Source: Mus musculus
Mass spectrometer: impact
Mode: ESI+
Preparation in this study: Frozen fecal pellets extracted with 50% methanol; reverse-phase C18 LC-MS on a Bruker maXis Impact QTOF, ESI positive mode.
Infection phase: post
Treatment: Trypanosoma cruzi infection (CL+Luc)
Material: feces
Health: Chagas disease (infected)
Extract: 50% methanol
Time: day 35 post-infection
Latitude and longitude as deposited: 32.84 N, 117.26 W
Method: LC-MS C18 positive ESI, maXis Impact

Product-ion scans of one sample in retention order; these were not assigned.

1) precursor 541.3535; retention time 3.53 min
s (>33%): 100.0796 171.1527 204.0152 206.1211 218.1059 236.1160 265.1575 277.1939 313.1785 539.2702. m (8-33%): 86.1012 279.1733 295.1684 425.2491.

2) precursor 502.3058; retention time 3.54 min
s (>33%): 236.1306. m (8-33%): 137.0632 235.1466 237.1339 306.2206 307.2051 324.2305 485.2654. w (<8%): 72.0857 250.1461 253.1574 308.2097.

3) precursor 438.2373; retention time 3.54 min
s (>33%): 132.0687 147.0475 204.1055 206.1208 294.2201 305.1884 357.1830. m (8-33%): 86.1003 120.0840 146.0999 201.0575 245.1524 277.1938 323.0932.

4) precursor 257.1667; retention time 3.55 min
s (>33%): 112.1154 155.1213 225.0943 251.0721. m (8-33%): 84.0851 113.0744 119.0517 129.1428 131.0527 135.0472 223.0798 226.0957. w (<8%): 179.0861 211.0774.

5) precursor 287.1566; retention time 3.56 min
s (>33%): 215.1292. m (8-33%): 84.0844 92.0544 108.0483 130.0685 156.0143 158.0647 159.1205 216.1318. w (<8%): 110.0746 119.0878 143.0852 146.0634 285.1635.

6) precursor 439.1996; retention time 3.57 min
s (>33%): 147.0470 201.0581 206.1202 323.0931 357.1838 422.1620. m (8-33%): 146.0998 204.1047 256.0614 291.0677 294.2194 297.1140 305.1879 324.0956.

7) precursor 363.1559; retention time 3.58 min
s (>33%): 149.0633 209.0838. m (8-33%): 120.0841 121.0665 123.0474 137.0645 163.0789 191.0738 210.0858 289.1639 361.1892. w (<8%): 145.1053 150.0662 173.1326.

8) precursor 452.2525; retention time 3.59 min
s (>33%): 100.0794 146.0844. m (8-33%): 156.0693 259.1676. w (<8%): 86.1005 147.0876 213.1620 241.1572.

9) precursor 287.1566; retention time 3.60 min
s (>33%): 215.1284. w (<8%): 108.0486 216.1313.

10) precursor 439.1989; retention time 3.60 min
s (>33%): 147.0474 204.1044 292.2045 323.0939. m (8-33%): 119.0521 201.0587 206.1204 221.1309 256.0619 275.1791. w (<8%): 148.0500 324.0970 357.1819 422.1601.

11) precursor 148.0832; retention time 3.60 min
s (>33%): 103.0580 106.0692 130.0685. m (8-33%): 91.0580 94.0681 105.0476 107.0722 118.0663 120.0842. w (<8%): 95.0533 104.0551 117.0627 128.0531 131.0716.

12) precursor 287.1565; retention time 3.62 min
s (>33%): 215.1281. w (<8%): 216.1319.
